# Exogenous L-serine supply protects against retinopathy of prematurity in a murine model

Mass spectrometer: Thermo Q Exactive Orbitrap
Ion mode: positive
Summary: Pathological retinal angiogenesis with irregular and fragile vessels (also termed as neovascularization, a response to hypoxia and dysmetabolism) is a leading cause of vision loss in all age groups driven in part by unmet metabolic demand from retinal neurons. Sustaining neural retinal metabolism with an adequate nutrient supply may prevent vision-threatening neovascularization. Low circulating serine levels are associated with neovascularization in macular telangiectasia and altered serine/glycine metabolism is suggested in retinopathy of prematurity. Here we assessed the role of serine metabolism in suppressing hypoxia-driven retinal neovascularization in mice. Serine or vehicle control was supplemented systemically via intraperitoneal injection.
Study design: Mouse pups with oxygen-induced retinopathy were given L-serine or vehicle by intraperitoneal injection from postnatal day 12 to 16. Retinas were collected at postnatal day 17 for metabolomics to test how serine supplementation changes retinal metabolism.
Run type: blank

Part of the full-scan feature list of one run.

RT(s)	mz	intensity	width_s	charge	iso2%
825	363.997	3.0e4	30	-	-
825	326.013	1.3e4	18	-	-
825	300.005	1.2e4	26	-	-
825	187.143	6.4e3	19	-	-
825	112.095	6.4e3	48	-	-
826	210.086	1.7e4	9	-	-
826	118.032	6.9e3	73	-	-
826	114.111	6.5e3	47	-	-
828	466.012	2.3e4	22	-	-
828	164.128	8.9e3	38	-	-
829	146.948	1.4e4	29	-	-
829	230.989	1.4e4	48	-	-
830	245.056	2.7e4	12	-	-
830	88.022	2.0e4	18	-	-
830	134.081	1.6e4	16	-	-
830	221.858	6.9e3	29	-	-
832	243.073	4.3e4	25	-	-
832	261.030	1.4e4	15	-	-
832	290.145	8.8e3	44	-	-
833	290.084	7.5e3	7	-	-
834	134.027	8.4e3	18	-	-
836	265.055	1.7e4	29	-	-
836	145.097	1.1e4	29	-	-
836	108.056	9.8e3	65	-	-
836	228.036	8.8e3	40	-	-
836	423.964	7.1e3	23	-	-
836	142.938	6.7e3	12	-	-
836	177.957	6.6e3	15	-	-
837	216.019	7.3e3	62	-	-
840	105.954	4.3e4	10	-	-
840	191.110	7.0e3	138	-	-
840	260.964	6.1e3	29	-	-
841	246.155	3.2e4	77	-	-
841	262.150	1.2e4	60	-	-
841	210.196	6.6e3	30	-	-
841	224.044	6.4e3	26	-	-
841	335.134	6.0e3	17	-	-
843	250.093	4.1e4	26	-	-
843	236.997	1.5e4	85	-	-
843	262.139	1.2e4	12	-	-
844	126.022	6.2e3	28	-	-
845	204.134	6.6e3	19	-	-
847	232.140	1.9e4	73	-	-
847	527.157	1.7e4	11	-	-
847	330.060	1.7e4	11	-	-
847	352.042	8.4e3	7	-	-
847	295.023	8.3e3	6	-	-
847	313.033	7.9e3	11	-	-
847	375.118	7.8e3	8	-	-
847	152.107	6.6e3	11	-	-
847	428.036	6.3e3	11	-	-
850	298.096	1.5e4	33	-	-
850	142.086	6.0e3	11	-	-
851	234.144	7.5e3	29	-	-
852	401.139	1.5e4	29	-	-
852	232.165	9.5e3	61	-	-
852	217.949	8.5e3	114	-	-
852	252.971	8.2e3	59	-	-
852	322.846	7.8e3	41	-	-
852	235.169	6.4e3	30	-	-
854	105.954	5.2e4	14	-	-
854	276.920	3.0e4	109	-	-
854	318.967	9.3e3	88	-	-
854	324.845	8.9e3	114	-	-
855	164.128	7.8e3	68	-	-
855	84.682	7.6e3	112	-	-
857	298.136	1.0e4	10	-	-
857	314.110	8.0e3	6	-	-
857	254.160	6.1e3	12	-	-
858	371.604	3.7e4	11	2	-
858	742.200	2.2e4	8	1	-
858	156.101	7.0e3	48	-	-
858	164.066	6.0e3	33	-	-
859	184.029	1.4e4	7	-	-
859	111.117	6.2e3	53	-	-
861	365.104	1.0e4	156	-	-
861	948.211	1.0e4	18	2	-
861	225.195	7.0e3	25	-	-
861	111.081	6.8e3	39	-	-
862	218.149	2.7e4	50	-	-
862	142.938	7.7e3	79	-	-
862	152.070	6.6e3	10	-	-
862	83.086	6.4e3	14	-	-
864	202.191	1.1e4	198	-	-
864	146.165	9.7e3	97	-	-
864	948.462	8.0e3	23	-	-
864	73.065	6.3e3	12	-	-
866	200.073	7.4e3	91	-	-
866	159.112	7.3e3	72	-	-
866	204.043	7.1e3	40	-	-
866	195.968	7.0e3	5	-	-
868	241.129	1.0e4	10	-	-
868	78.985	6.4e3	84	-	-
869	129.102	4.4e4	81	-	-
869	72.045	6.1e3	80	-	-
870	164.930	2.1e4	112	-	-
870	112.076	6.9e3	50	-	-
870	399.346	6.1e3	17	-	-
870	196.954	6.0e3	32	-	-
872	275.171	6.3e3	7	-	-
873	180.903	1.3e4	113	-	-
873	78.358	6.7e3	21	-	-
873	230.139	6.1e3	18	-	-
873	229.143	5.9e3	40	-	-
875	169.133	7.8e3	93	-	-
875	219.133	6.4e3	8	-	-
876	262.906	7.9e3	80	-	-
877	145.014	2.8e4	19	-	-
877	144.951	2.7e4	12	-	-
877	340.883	7.5e3	51	-	-
877	260.964	7.1e3	18	-	-
877	360.857	6.7e3	68	-	-
877	259.122	6.5e3	40	-	-
877	210.075	6.5e3	12	-	-
879	242.907	8.3e3	65	-	-
879	122.071	7.8e3	10	-	-
879	226.091	6.7e3	154	-	-
879	289.161	6.2e3	35	-	-
880	298.902	1.7e4	101	-	-
880	314.875	8.3e3	98	-	-
880	316.865	7.0e3	55	-	-
880	147.055	5.9e3	17	-	-
881	236.898	2.1e4	109	-	-
883	122.008	9.0e3	111	-	-
883	124.112	7.5e3	28	-	-
883	118.032	7.2e3	53	-	-
883	250.085	6.1e3	40	-	-
884	94.065	7.3e3	223	-	-
884	382.315	6.8e3	32	-	-
884	194.102	6.1e3	57	-	-
886	288.202	7.6e3	133	-	-
887	286.113	6.8e3	91	-	-
887	164.136	6.4e3	69	-	-
887	322.846	6.3e3	12	-	-
887	200.058	5.9e3	23	-	-
888	486.062	2.9e4	11	-	-
888	542.058	1.5e4	8	-	-
888	537.600	1.2e4	8	-	-
888	508.044	8.1e3	7	-	-
888	252.072	8.1e3	6	-	-
890	384.114	1.3e4	7	-	-
890	156.149	7.7e3	170	-	-
890	276.107	6.8e3	65	-	-
891	144.950	3.0e4	30	-	-
891	150.026	8.0e3	64	-	-
891	99.081	7.0e3	47	-	-
891	221.855	5.9e3	69	-	-
892	537.097	2.9e4	11	-	-
892	548.089	1.1e4	11	-	-
892	96.995	6.2e3	69	-	-
894	339.344	1.4e4	261	-	-
894	689.209	7.7e3	11	-	-
894	750.561	7.1e3	91	-	-
894	100.040	6.3e3	41	-	-
894	75.056	6.0e3	48	-	-
894	353.935	5.9e3	26	-	-
895	391.960	7.1e3	52	-	-
895	601.193	7.0e3	19	-	-
897	105.954	4.9e4	52	-	-
897	204.134	6.8e3	30	-	-
898	186.057	1.4e4	513	-	-
898	210.196	6.4e3	44	-	-
898	83.086	5.9e3	30	-	-
899	143.154	1.1e4	156	-	-
901	172.119	2.4e4	14	-	-
901	103.087	1.5e4	29	-	-
902	144.951	2.6e4	11	-	-
902	203.138	7.1e3	62	-	-
902	274.931	6.6e3	65	-	-
903	89.108	3.1e4	160	-	-
903	230.053	2.4e4	79	-	-
903	185.117	7.1e3	62	-	-
903	226.129	6.6e3	119	-	-
905	439.141	9.2e3	152	-	-
905	316.284	8.0e3	33	-	-
905	212.164	7.2e3	11	-	-
905	112.076	6.6e3	115	-	-
906	78.358	7.3e3	55	-	-
906	158.165	6.9e3	92	-	-
910	111.117	6.1e3	57	-	-
912	252.125	9.2e3	544	-	-
913	256.948	2.8e4	18	-	-
913	261.903	1.5e4	18	-	-
913	314.268	6.7e3	15	-	-
913	204.043	6.5e3	44	-	-
913	253.945	6.4e3	87	-	-
915	206.024	1.4e4	133	-	-
915	283.885	1.2e4	15	-	-
915	205.118	1.0e4	7	-	-
915	188.175	7.6e3	223	-	-
915	239.921	6.4e3	14	-	-
917	105.954	4.6e4	7	-	-
917	126.128	2.3e4	158	-	-
919	617.947	2.0e4	21	-	-
920	290.145	1.8e4	11	-	-
920	145.133	9.2e3	186	-	-
920	264.085	8.5e3	43	-	-
920	138.091	7.1e3	86	-	-
920	179.063	7.1e3	208	-	-
920	240.004	6.7e3	40	-	-
921	523.997	3.5e4	21	-	-
921	262.139	2.2e4	13	-	-
921	140.959	8.3e3	76	-	-
921	267.108	7.6e3	156	-	-
921	162.112	7.1e3	15	-	-
921	241.031	6.5e3	32	-	-
923	706.368	1.2e4	17	-	-
923	617.821	1.2e4	33	-	-
923	545.978	9.2e3	15	-	-
923	288.275	7.0e3	69	-	-
923	400.147	6.5e3	7	-	-
923	93.045	6.4e3	29	-	-
923	248.111	6.1e3	32	-	-
924	706.080	1.4e4	38	-	-
924	275.927	8.6e3	40	-	-
924	391.959	6.1e3	17	-	-
924	259.189	5.9e3	32	-	-
926	172.169	6.1e3	21	-	-
927	365.047	1.6e4	83	-	-
927	618.196	1.3e4	26	-	-
927	252.996	6.2e3	55	-	-
927	750.561	6.1e3	47	-	-
927	177.057	5.9e3	20	-	-
928	144.950	3.0e4	13	-	-
928	234.108	1.1e4	17	-	-
928	229.190	6.6e3	25	-	-
930	706.225	1.7e4	24	-	-
930	618.322	1.1e4	8	-	-
930	116.082	8.3e3	159	-	-
930	210.196	6.6e3	49	-	-
933	705.937	8.1e3	15	-	-
934	304.160	4.3e4	10	-	-
934	618.071	1.7e4	21	-	-
934	115.087	6.3e3	72	-	-
935	145.013	2.9e4	17	-	-
935	144.951	1.8e4	6	-	-
935	89.071	1.0e4	291	-	-
935	74.108	8.4e3	58	-	-
935	433.330	7.0e3	82	-	-
935	124.112	6.9e3	11	-	-
935	179.106	6.4e3	10	-	-
935	479.981	6.4e3	7	-	-
937	118.032	6.6e3	18	-	-
937	132.065	6.5e3	28	-	-
937	204.043	6.0e3	24	-	-
938	84.045	4.5e4	11	-	-
938	130.050	4.0e4	10	-	-
938	382.013	3.7e4	11	-	-
938	166.049	1.9e4	10	-	-
938	217.154	1.7e4	13	-	-
938	401.049	1.3e4	11	-	-
938	138.018	1.3e4	6	-	-
938	222.039	1.3e4	6	-	-
938	400.053	1.3e4	9	-	-
938	190.126	9.5e3	21	-	-
938	156.029	9.2e3	6	-	-
938	118.123	8.4e3	69	-	-
938	113.054	8.2e3	204	-	-
938	152.034	8.1e3	6	-	-
938	438.009	7.2e3	7	-	-
940	388.021	2.8e4	11	-	-
940	422.035	2.3e4	10	-	-
940	240.049	2.1e4	9	-	-
940	176.034	1.8e4	9	-	-
940	403.995	1.4e4	11	-	-
940	687.107	1.3e4	7	-	-
940	710.505	1.2e4	15	-	-
940	184.060	7.9e3	83	-	-
940	153.091	7.1e3	53	-	-
940	423.031	6.9e3	7	-	-
940	150.054	6.8e3	28	-	-
940	88.459	6.8e3	136	-	-
940	183.101	5.9e3	28	-	-
941	621.442	1.6e4	20	-	-
941	621.191	1.3e4	36	-	-
941	147.112	1.1e4	112	-	-
941	73.065	9.0e3	60	-	-
941	203.138	7.7e3	53	-	-
941	177.127	6.5e3	42	-	-
941	210.075	6.0e3	29	-	-
943	709.932	4.5e4	28	-	-
943	828.254	1.7e4	40	-	-
943	78.358	7.2e3	85	-	-
944	175.118	3.9e4	167	-	-
944	709.788	2.5e4	29	-	-
944	341.002	1.3e4	13	-	-
944	332.951	1.0e4	141	-	-
944	217.949	7.8e3	50	-	-
945	710.076	4.0e4	26	-	-
945	710.219	3.3e4	28	-	-
945	828.086	2.3e4	18	3	-
945	145.014	1.7e4	8	-	-
945	993.502	1.1e4	17	-	-
945	137.984	9.4e3	154	-	-
945	235.168	7.0e3	30	-	-
947	297.021	4.5e4	137	-	-
947	710.363	2.6e4	15	-	-
947	160.075	1.8e4	19	-	-
947	173.080	9.6e3	323	-	-
947	142.097	6.0e3	15	-	-
948	254.974	3.5e4	137	-	-
948	218.936	1.6e4	50	-	-
948	709.646	1.3e4	17	1	-
948	621.693	9.0e3	11	-	-
948	163.075	7.9e3	86	-	-
948	993.303	7.0e3	22	-	-
949	621.317	2.0e4	8	-	-
949	621.567	1.2e4	37	-	-
949	293.062	7.5e3	136	-	-
949	98.060	6.1e3	12	-	-
951	279.011	1.7e4	138	-	-
951	388.341	1.1e4	242	-	-
951	144.102	7.2e3	26	-	-
951	282.051	6.9e3	29	-	-
951	99.081	6.6e3	62	-	-
952	827.919	2.3e4	5	-	-
952	230.049	1.6e4	133	-	-
952	993.904	9.0e3	21	-	-
954	233.149	1.7e4	12	-	-
955	105.954	4.5e4	61	-	-
955	318.967	6.4e3	41	-	-
956	828.589	1.2e4	25	-	-
956	240.004	7.5e3	54	-	-
958	241.031	7.6e3	47	-	-
958	300.891	6.9e3	44	-	-
958	359.024	6.6e3	26	-	-
959	164.136	7.2e3	87	-	-
960	283.044	8.0e3	115	-	-
962	240.000	1.8e4	126	-	-
962	190.050	1.7e4	158	-	-
962	162.929	9.6e3	119	-	-
962	94.930	7.3e3	41	-	-
962	299.019	7.3e3	44	-	-
962	200.073	6.8e3	18	-	-
962	286.041	6.3e3	57	-	-
962	264.954	6.0e3	22	-	-
963	203.052	8.5e3	48	-	-
963	202.921	8.0e3	45	-	-
966	73.085	9.5e3	151	-	-
966	75.056	6.4e3	73	-	-
967	73.077	8.5e3	37	-	-
967	208.990	5.9e3	43	-	-
969	145.014	2.8e4	10	-	-
969	277.088	2.0e4	133	-	-
969	278.902	1.7e4	54	-	-
969	140.959	9.5e3	54	-	-
969	294.972	7.8e3	44	-	-
970	396.915	9.5e3	93	-	-
970	275.927	9.0e3	51	-	-
970	242.907	8.1e3	45	-	-
970	391.959	7.5e3	52	-	-
970	137.107	7.3e3	266	-	-
971	220.990	9.5e3	137	-	-
971	265.080	8.4e3	44	-	-
971	294.876	7.4e3	107	-	-
971	274.273	7.2e3	12	-	-
973	180.903	1.1e4	47	-	-
973	105.102	9.6e3	133	-	-
973	177.127	6.8e3	51	-	-
973	136.949	5.9e3	25	-	-
974	314.876	8.3e3	47	-	-
974	196.954	8.2e3	36	-	-
974	132.113	7.3e3	12	-	-
974	300.884	7.2e3	34	-	-
974	311.261	6.0e3	34	-	-
974	274.893	6.0e3	28	-	-
976	242.972	1.9e4	51	-	-
976	240.997	1.3e4	140	-	-
976	115.075	7.1e3	163	-	-
976	299.257	6.7e3	7	-	-
976	258.946	6.6e3	39	-	-
976	212.164	6.1e3	36	-	-
977	282.047	1.4e4	100	-	-
977	357.146	6.4e3	45	-	-
977	278.974	6.0e3	36	-	-
978	263.037	4.7e4	136	-	-
978	245.023	4.5e4	57	-	-
978	349.073	3.0e4	141	-	-
978	307.027	2.6e4	55	-	-
978	160.901	1.5e4	55	-	-
978	323.000	1.4e4	54	-	-
978	231.046	1.1e4	129	-	-
978	264.085	9.2e3	47	-	-
978	288.275	7.5e3	48	-	-
978	172.169	6.7e3	80	-	-
978	313.284	6.7e3	19	-	-
978	231.065	5.9e3	12	-	-
980	235.060	3.1e4	141	-	-
980	158.922	1.0e4	52	-	-
980	248.111	8.8e3	45	-	-
980	251.032	6.7e3	22	-	-
980	153.091	5.9e3	21	-	-
981	210.196	6.2e3	44	-	-
981	159.112	6.2e3	108	-	-
981	132.047	6.0e3	12	-	-
982	253.945	8.1e3	54	-	-
982	227.113	6.0e3	12	-	-
984	112.087	2.4e4	33	-	-
984	75.076	2.2e4	24	-	-
984	152.091	9.5e3	169	-	-
